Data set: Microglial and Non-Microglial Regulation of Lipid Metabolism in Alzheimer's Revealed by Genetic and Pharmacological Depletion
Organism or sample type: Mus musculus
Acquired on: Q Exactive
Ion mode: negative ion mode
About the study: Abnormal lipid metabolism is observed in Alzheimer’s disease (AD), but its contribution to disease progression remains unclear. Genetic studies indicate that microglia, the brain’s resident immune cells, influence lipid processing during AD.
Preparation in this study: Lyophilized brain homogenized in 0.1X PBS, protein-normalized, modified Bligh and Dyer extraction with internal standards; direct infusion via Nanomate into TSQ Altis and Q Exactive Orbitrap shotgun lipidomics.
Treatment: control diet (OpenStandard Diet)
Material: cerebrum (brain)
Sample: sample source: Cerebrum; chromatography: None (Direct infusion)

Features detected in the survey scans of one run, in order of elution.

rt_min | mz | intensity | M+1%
0.26 | 586.322 | 1.5e4 | -
0.26 | 727.526 | 1.2e4 | -
0.27 | 732.433 | 1.1e4 | -
0.28 | 892.928 | 2.7e4 | -
0.28 | 576.952 | 2.6e4 | -
0.28 | 725.936 | 2.5e4 | -
0.28 | 634.335 | 2.0e4 | -
0.28 | 675.939 | 1.8e4 | -
0.28 | 875.926 | 1.7e4 | -
0.28 | 722.338 | 1.6e4 | -
0.28 | 750.480 | 1.1e4 | -
0.28 | 816.530 | 1.0e4 | -
0.30 | 742.955 | 8.3e3 | -
0.32 | 696.466 | 1.5e4 | -
0.32 | 819.534 | 1.3e4 | -
0.32 | 618.376 | 1.2e4 | -
0.32 | 724.448 | 1.1e4 | -
0.32 | 889.577 | 9.0e3 | -
0.32 | 770.528 | 8.6e3 | -
0.32 | 569.309 | 7.6e3 | -
0.33 | 782.533 | 1.1e4 | -
0.33 | 647.237 | 9.2e3 | -
0.34 | 754.572 | 2.4e4 | -
0.34 | 776.553 | 2.3e4 | 55
0.34 | 877.625 | 2.1e4 | -
0.34 | 779.576 | 1.9e4 | -
0.34 | 860.524 | 1.8e4 | -
0.34 | 679.466 | 1.4e4 | -
0.34 | 801.545 | 1.3e4 | -
0.34 | 599.319 | 1.3e4 | -
0.34 | 877.588 | 1.2e4 | -
0.34 | 884.411 | 1.1e4 | -
0.34 | 786.497 | 1.1e4 | -
0.34 | 844.560 | 1.1e4 | -
0.34 | 558.291 | 1.0e4 | -
0.34 | 625.293 | 9.3e3 | -
0.34 | 718.401 | 9.1e3 | -
0.34 | 617.330 | 8.5e3 | -
0.35 | 880.507 | 1.6e4 | -
0.35 | 659.276 | 1.2e4 | -
0.37 | 806.528 | 1.4e4 | -
0.37 | 624.299 | 8.6e3 | -
0.37 | 640.263 | 1.0e4 | -
0.38 | 822.524 | 1.3e4 | -
0.38 | 723.453 | 1.1e4 | -
0.38 | 711.531 | 1.0e4 | -
0.39 | 831.536 | 1.9e4 | -
0.39 | 611.283 | 1.5e4 | -
0.39 | 608.318 | 1.0e4 | -
0.39 | 635.339 | 9.8e3 | -
0.39 | 571.163 | 9.6e3 | -
0.39 | 745.500 | 6.7e3 | -
0.40 | 817.500 | 1.4e4 | -
0.42 | 942.806 | 2.1e4 | -
0.42 | 818.579 | 1.8e4 | -
0.42 | 889.559 | 1.4e4 | -
0.42 | 568.324 | 1.3e4 | -
0.42 | 642.962 | 1.2e4 | -
0.42 | 797.439 | 1.2e4 | -
0.42 | 606.377 | 9.6e3 | -
0.43 | 783.477 | 1.3e4 | -
0.44 | 825.452 | 2.8e4 | -
0.44 | 712.986 | 2.7e4 | -
0.44 | 852.572 | 2.7e4 | -
0.44 | 841.499 | 2.6e4 | -
0.44 | 567.272 | 2.5e4 | -
0.44 | 600.510 | 2.4e4 | -
0.44 | 835.487 | 2.2e4 | -
0.44 | 816.530 | 2.2e4 | -
0.44 | 913.578 | 2.0e4 | -
0.44 | 772.396 | 1.9e4 | -
0.44 | 958.789 | 1.9e4 | -
0.44 | 880.508 | 1.7e4 | -
0.44 | 633.331 | 1.6e4 | -
0.44 | 732.479 | 1.6e4 | -
0.44 | 752.398 | 1.5e4 | -
0.44 | 944.541 | 1.5e4 | -
0.44 | 640.263 | 1.5e4 | -
0.44 | 574.955 | 1.5e4 | -
0.44 | 841.566 | 1.4e4 | -
0.44 | 917.486 | 1.3e4 | -
0.44 | 840.529 | 1.3e4 | -
0.44 | 617.329 | 1.3e4 | -
0.44 | 585.363 | 1.0e4 | -
0.44 | 581.273 | 2.6e4 | -
0.44 | 644.385 | 2.5e4 | -
0.44 | 665.350 | 2.3e4 | -
0.44 | 901.542 | 2.3e4 | -
0.44 | 578.068 | 2.1e4 | -
0.44 | 781.516 | 1.6e4 | -
0.44 | 722.338 | 1.4e4 | -
0.44 | 692.412 | 1.4e4 | -
0.44 | 812.442 | 1.4e4 | -
0.46 | 683.305 | 1.3e4 | -
0.46 | 917.537 | 1.1e4 | -
0.48 | 722.512 | 2.5e4 | -
0.48 | 657.484 | 2.1e4 | -
0.48 | 875.926 | 1.7e4 | -
0.48 | 711.978 | 1.6e4 | -
0.48 | 902.545 | 1.4e4 | -
